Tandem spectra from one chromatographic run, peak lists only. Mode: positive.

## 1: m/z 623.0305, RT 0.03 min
major (>25%): [393.971,415.976,475.995,477.994,540.005,541.009,558.012,623.034]
minor (<25%): [119.997,125.993,247.934,248.988,290.928,291.945,329.960,351.959,373.966,413.984,416.954,455.994,474.386,478.989,494.014,519.998,566.158,600.818]

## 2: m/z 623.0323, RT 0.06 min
major (>25%): [393.971,455.996,477.987,540.007,558.021,623.032]
minor (<25%): [99.995,125.989,204.971,268.984,270.922,311.958,331.954,352.944,391.972,414.985,415.963,435.985,475.991,479.010,479.987,541.015,559.019]

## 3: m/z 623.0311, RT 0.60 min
major (>25%): [477.988,540.005,558.018,623.030]
minor (<25%): [127.001,204.976,220.964,266.039,269.936,290.931,291.941,309.967,311.942,332.027,352.939,393.974,413.983,415.970,433.042,455.988,467.123,475.997,476.089,478.989,540.133,541.008]

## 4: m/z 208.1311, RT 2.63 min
major (>25%): [168.070,183.093,196.063]
minor (<25%): [90.047,94.067,105.033,116.981,140.047,144.067,150.065,161.023,167.054,167.836,188.110,192.067]

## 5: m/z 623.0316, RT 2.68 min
major (>25%): [475.987,540.012,558.020,623.033]
minor (<25%): [128.003,147.080,149.950,170.206,191.077,204.991,206.963,209.015,227.960,274.259,287.958,300.128,312.007,312.998,331.960,333.949,335.954,354.935,373.976,393.968,400.927,403.107,411.165,413.977,455.992,477.991,502.375,505.199,537.978,541.003,552.426,592.094]

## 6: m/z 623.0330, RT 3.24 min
major (>25%): [415.966,477.989,540.001,558.014,623.034]
minor (<25%): [86.094,98.923,164.993,184.169,187.113,227.930,243.943,248.974,268.929,268.988,289.941,292.928,352.940,353.024,353.960,357.035,393.972,395.952,398.896,413.987,414.983,416.954,425.398,431.822,455.992,457.983,458.264,475.993,489.854,505.213,598.705]

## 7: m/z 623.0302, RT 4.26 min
major (>25%): [540.006,541.013,558.009,623.034]
minor (<25%): [167.039,167.999,173.055,179.066,181.042,204.969,266.928,267.946,277.118,285.946,288.925,290.007,290.940,303.041,329.965,330.023,333.005,361.969,371.964,372.033,379.087,393.976,400.804,415.973,416.024,416.974,452.198,457.986,475.994,477.993,478.990,609.031]

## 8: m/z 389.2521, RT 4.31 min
major (>25%): [149.025,389.251]
minor (<25%): [111.041,141.107,159.059,181.077,185.077,186.980,188.967,190.018,201.131,203.109,205.128,206.874,211.145,233.091,233.972,237.114,240.900,245.033,270.869,280.164,280.970,292.926,327.083,330.092,330.949,334.026,341.162,342.982,350.336,366.251,367.039,386.985,387.237]

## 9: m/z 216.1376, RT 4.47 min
major (>25%): [130.067,159.068,184.076,216.140]
minor (<25%): [92.050,93.059,96.050,104.063,105.037,118.922,120.045,128.056,128.960,129.073,141.055,154.060,158.058,160.036,160.072,167.067,168.080,172.078,173.080,176.025,183.071,183.951,185.077,185.101]

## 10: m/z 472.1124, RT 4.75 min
major (>25%): [247.047]
minor (<25%): [46.979,85.973,126.852,140.928,146.981,164.931,171.157,175.122,184.161,186.836,207.052,211.070,229.123,232.133,236.056,244.828,247.829,248.048,249.058,251.120,260.239,262.817,267.088,277.936,282.996,284.976,302.945,321.093,322.819,324.210,333.209,373.074,374.184,388.151,459.239]

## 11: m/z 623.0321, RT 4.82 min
major (>25%): [219.027,269.946,398.938,475.987,540.010,558.016,623.034]
minor (<25%): [185.150,188.003,190.972,197.008,251.141,253.981,259.239,267.936,270.022,273.056,287.889,288.942,311.940,316.963,351.956,378.930,379.006,394.963,415.976,429.042,453.074,455.986,477.999,478.038,494.980,503.837,540.997,559.997,582.037]

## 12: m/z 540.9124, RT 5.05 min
major (>25%): [153.001,210.067,352.942,354.945,379.032,381.029,540.912]
minor (<25%): [108.003,121.034,123.114,154.996,174.108,174.139,199.151,202.952,204.991,211.069,272.842,299.808,314.963,352.785,353.266,353.949,354.194,358.980,378.025,380.038,380.714,381.152,382.035,442.926,444.925,458.949,459.933,502.816,538.913]

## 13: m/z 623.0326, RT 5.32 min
major (>25%): [393.971,540.007,558.012,623.035]
minor (<25%): [151.006,167.999,184.966,225.115,228.973,235.162,289.937,290.930,299.141,311.951,314.213,354.945,361.270,362.961,395.877,412.247,413.971,416.934,455.988,457.991,472.981,475.987,477.991,486.771,510.891,516.947,518.001,531.131,554.345,576.331,615.599,621.482]

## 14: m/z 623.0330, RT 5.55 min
major (>25%): [477.988,540.008,621.418,623.033]
minor (<25%): [170.975,187.944,244.166,245.940,248.923,268.940,268.995,280.980,289.936,290.930,295.067,296.821,305.038,312.791,329.955,337.318,373.958,384.159,393.974,395.970,428.841,454.260,455.992,456.988,476.000,492.379,533.042,540.952,541.011,558.019,559.023,596.227]

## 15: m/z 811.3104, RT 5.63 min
major (>25%): [425.138]
minor (<25%): [86.098,139.063,251.129,293.250,361.380,377.232,378.979,396.177,409.161,411.158,419.214,422.159,423.237,426.141,426.464,426.767,427.141,427.217,427.905,428.141,428.742,428.833,429.158,430.312,445.142,492.176,533.106,553.657,669.055,677.084,726.461,751.032,771.015,772.042,794.971]

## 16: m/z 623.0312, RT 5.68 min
major (>25%): [373.976,393.966,409.160,410.159,455.987,540.005,558.007,623.030]
minor (<25%): [175.119,184.069,201.167,227.081,229.981,244.924,246.951,268.982,270.000,274.971,289.950,291.942,294.947,296.013,307.121,326.023,331.946,365.024,375.978,381.102,395.971,413.171,415.972,475.984,541.007,619.466,621.413,621.531]

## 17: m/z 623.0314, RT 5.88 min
major (>25%): [415.972,457.980,477.986,540.004,558.017,623.027]
minor (<25%): [102.039,151.140,208.967,243.052,247.931,268.920,269.940,270.003,274.935,314.026,321.923,344.896,346.048,346.903,357.062,361.270,389.131,394.067,395.960,413.976,414.996,416.963,434.035,435.138,455.979,498.223,539.177,542.029,544.104,585.048]

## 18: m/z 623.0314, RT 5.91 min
major (>25%): [133.106,205.960,245.930,331.956,352.968,354.965,391.976,393.970,411.968,415.981,455.983,475.994,477.982,540.008,541.012,623.031]
minor (<25%): [96.983,125.993,212.910,274.932,281.229,349.968,353.947,357.441,363.303,364.298,383.278,395.109,416.962,456.860,478.984,502.019,539.029,558.009,560.005,583.625]

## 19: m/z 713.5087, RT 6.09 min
major (>25%): [282.279,299.306,300.309]
minor (<25%): [96.907,141.105,195.143,216.022,227.219,235.839,243.148,254.187,259.072,280.266,281.265,283.284,288.786,297.287,298.289,300.963,301.308,302.342,306.759,310.061,320.156,351.170,393.132,417.262,428.021,429.104,437.195,438.196,519.162,571.210,575.507,576.534,699.397]

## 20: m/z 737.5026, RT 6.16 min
major (>25%): [323.304,437.194,438.194,737.503]
minor (<25%): [113.132,143.148,146.028,175.035,184.064,199.190,233.194,299.323,306.279,307.302,313.054,313.860,323.130,324.170,324.314,324.349,325.313,327.115,357.133,419.922,438.244,439.203,470.312,492.780,511.101,523.248,551.525,569.194,624.990,652.971,673.014,675.058]

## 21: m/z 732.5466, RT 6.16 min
major (>25%): [175.133,437.193,438.204]
minor (<25%): [106.087,117.091,119.058,151.945,164.929,170.004,177.137,184.071,213.096,233.175,270.981,291.207,292.232,310.797,315.189,326.796,349.254,363.135,367.268,369.278,409.257,439.190,536.305,547.029,589.509,591.088,591.528,592.534,614.134,620.951,647.021,695.026,715.496]

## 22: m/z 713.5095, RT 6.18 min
major (>25%): [299.306]
minor (<25%): [97.992,117.091,119.089,160.882,175.135,189.210,233.173,243.068,281.270,282.279,282.317,283.284,285.113,286.185,295.196,297.288,298.189,298.294,299.264,300.309,300.346,301.314,301.759,308.188,349.247,350.902,370.161,403.219,411.024,437.194,439.198,469.851,544.262,636.607,670.016]

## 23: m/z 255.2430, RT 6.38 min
major (>25%): [186.056]
minor (<25%): [104.049,123.006,130.021,130.062,132.046,132.904,146.062,149.048,159.800,174.058,174.100,175.040,175.064,176.062,186.084,186.152,188.066,189.073,197.061,198.095,200.078,202.082,211.066,214.095]

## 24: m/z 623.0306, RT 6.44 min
major (>25%): [153.126,171.136,623.028]
minor (<25%): [129.051,144.108,147.060,161.119,189.147,231.119,240.105,247.101,256.885,257.104,258.104,275.109,279.077,293.130,295.125,299.312,313.229,325.326,331.245,336.202,351.125,359.213,363.294,395.031,396.692,437.937,523.089,542.047,547.904,565.042,578.174,595.518,618.141]

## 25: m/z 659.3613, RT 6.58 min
major (>25%): [315.104,367.245,489.229,659.359]
minor (<25%): [75.881,85.028,129.054,140.113,153.131,154.132,167.016,173.130,184.083,187.059,201.122,208.872,260.181,271.141,276.112,282.284,283.280,316.100,322.219,355.160,357.147,368.253,409.104,477.204,503.246,503.293,504.248,513.306,514.305,514.382,515.302,571.192]

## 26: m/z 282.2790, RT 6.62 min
major (>25%): [184.076,185.083,198.091]
minor (<25%): [78.047,95.084,98.059,99.040,105.033,129.069,130.068,134.945,135.986,146.061,158.058,158.091,159.071,160.069,168.082,169.052,170.061,171.071,172.016,172.078,174.029,175.062,176.077,177.041,183.067,186.059,186.090,189.082,199.096,202.088,208.048,212.108,226.084]

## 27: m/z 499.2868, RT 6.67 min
major (>25%): [183.099,184.074,211.131,353.228,354.233,357.190,499.289]
minor (<25%): [95.088,119.006,169.048,170.998,180.150,184.107,185.076,187.058,212.133,229.159,231.116,241.100,244.097,276.205,286.932,292.854,308.293,321.124,325.370,329.154,329.218,344.179,347.299,353.166,434.942,435.004,442.185,495.497,497.304]

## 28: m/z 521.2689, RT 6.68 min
major (>25%): [104.992,351.138,379.168]
minor (<25%): [115.126,121.064,141.018,144.074,146.836,149.024,164.929,193.079,198.170,205.082,233.118,234.123,248.095,255.110,260.162,275.122,282.284,300.104,301.176,303.187,316.072,321.007,321.295,336.781,341.151,351.196,352.138,380.177,398.181,434.262,463.033,505.315,521.273]

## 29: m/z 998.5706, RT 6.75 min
major (>25%): [521.268,522.275]
minor (<25%): [314.216,316.189,329.161,351.137,379.165,391.251,466.269,499.292,518.333,519.440,521.163,523.268,523.298,524.285,524.322,524.937,527.371,537.241,541.548,573.204,607.223,611.084,628.887,633.042,641.216,651.271,661.620,839.134,922.344,936.075,945.000,981.092,994.581,998.559]

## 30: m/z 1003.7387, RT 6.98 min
major (>25%): [353.354,354.354]
minor (<25%): [85.030,112.048,153.124,171.136,172.144,231.074,239.094,282.254,336.329,337.333,346.885,351.341,352.136,355.370,357.212,357.363,359.281,360.288,451.312,473.210,474.213,484.217,558.748,560.243,561.249,563.499,658.240,673.363,689.343,695.398,697.366,707.359,741.324,784.620]

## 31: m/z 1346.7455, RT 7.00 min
major (>25%): [695.363,696.365]
minor (<25%): [238.248,341.269,499.297,527.316,549.342,560.256,578.484,581.260,591.262,595.251,665.778,673.364,674.388,677.472,684.324,689.346,691.341,691.697,692.345,692.638,695.478,696.085,697.358,698.360,699.929,705.332,742.379,810.351,913.502,977.141,1342.789]

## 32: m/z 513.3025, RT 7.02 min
major (>25%): [187.058,197.116,343.173,367.251,368.246,513.302]
minor (<25%): [94.861,111.065,123.116,124.123,129.102,136.115,140.072,147.977,151.035,168.063,169.044,197.041,197.072,198.122,199.122,211.133,250.178,253.161,258.161,311.017,325.151,357.184,358.008,358.200,363.285,369.251,391.053,435.265,454.356,467.200]

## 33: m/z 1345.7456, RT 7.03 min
major (>25%): [695.357,696.357]
minor (<25%): [301.034,334.040,359.265,404.189,410.250,505.332,513.327,616.164,655.370,663.762,671.863,673.380,675.129,675.382,676.431,687.399,689.364,690.420,691.350,694.579,695.260,697.353,698.398,699.701,705.344,797.179,831.691,852.451,855.983,891.364,963.480,1275.401,1326.403,1343.726]

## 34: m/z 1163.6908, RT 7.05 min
major (>25%): [513.300,673.377,674.375]
minor (<25%): [134.914,159.067,171.135,189.150,243.300,268.981,275.109,276.116,279.100,294.133,305.034,318.696,341.270,345.264,347.306,359.277,360.281,361.282,470.303,511.356,514.302,514.435,515.310,519.878,535.274,671.132,673.495,673.555,674.463,675.381,696.356,753.309,795.053]

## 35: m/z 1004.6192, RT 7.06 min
major (>25%): [513.303,514.307]
minor (<25%): [129.053,171.130,173.139,270.960,329.261,336.336,345.249,346.260,351.336,353.315,353.354,353.393,354.353,357.271,368.258,419.095,481.046,484.527,504.363,513.372,514.401,515.306,516.313,516.356,535.278,658.212,673.376,673.458,689.397,695.355,696.335,709.373,864.057,999.574]

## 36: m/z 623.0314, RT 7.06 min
major (>25%): [475.987,477.986,540.004,541.037,623.029]
minor (<25%): [109.068,128.072,177.010,185.171,203.023,250.971,282.831,287.181,288.930,298.202,323.151,331.802,351.955,393.971,395.969,414.950,415.958,416.028,433.972,455.989,476.041,486.169,498.408,499.360,530.268,559.799,602.011,619.295,620.073,621.396,621.434]

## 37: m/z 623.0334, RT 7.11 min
major (>25%): [477.987,540.006,558.016,623.028]
minor (<25%): [177.000,183.953,227.933,246.985,252.271,254.923,263.239,267.930,271.999,287.940,289.943,303.114,309.970,311.316,316.953,321.237,327.334,328.357,329.200,363.301,369.828,378.023,391.215,395.961,413.994,421.716,475.987,496.875,497.043,541.025,616.955,621.407]

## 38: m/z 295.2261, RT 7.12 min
major (>25%): [184.076,185.084]
minor (<25%): [82.891,91.052,93.071,105.069,119.091,123.065,130.064,145.097,146.021,151.111,154.063,156.080,158.067,159.066,159.083,161.098,163.115,166.072,168.084,172.034,172.076,173.081,174.147,182.098,183.059,185.207,186.094,197.150,198.091,199.064,212.108,221.109,253.298,258.152]

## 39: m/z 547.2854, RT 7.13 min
major (>25%): [351.141,352.140]
minor (<25%): [88.090,104.996,119.013,125.101,129.023,143.048,149.032,175.114,187.070,202.990,205.086,217.055,233.929,254.067,254.873,258.037,260.174,276.004,285.127,286.192,288.196,319.112,339.197,351.200,369.141,371.168,379.163,379.196,390.064,418.986,475.214,484.261,528.750,547.292]

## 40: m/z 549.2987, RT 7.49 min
major (>25%): [379.168,380.178]
minor (<25%): [104.992,112.109,127.035,137.064,141.088,149.025,150.977,163.147,165.082,205.077,215.095,233.111,247.204,257.019,257.099,263.100,275.126,277.144,295.186,301.911,319.218,322.016,348.367,361.251,362.154,381.172,381.312,382.151,394.742,395.979,537.295,538.406,547.373,549.303]

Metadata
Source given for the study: Homo sapiens
Acquired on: maXis
Preparation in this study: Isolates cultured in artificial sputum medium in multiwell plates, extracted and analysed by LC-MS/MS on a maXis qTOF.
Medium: artificial sputum medium
Material: culture
Data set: CF Strains ASM Media
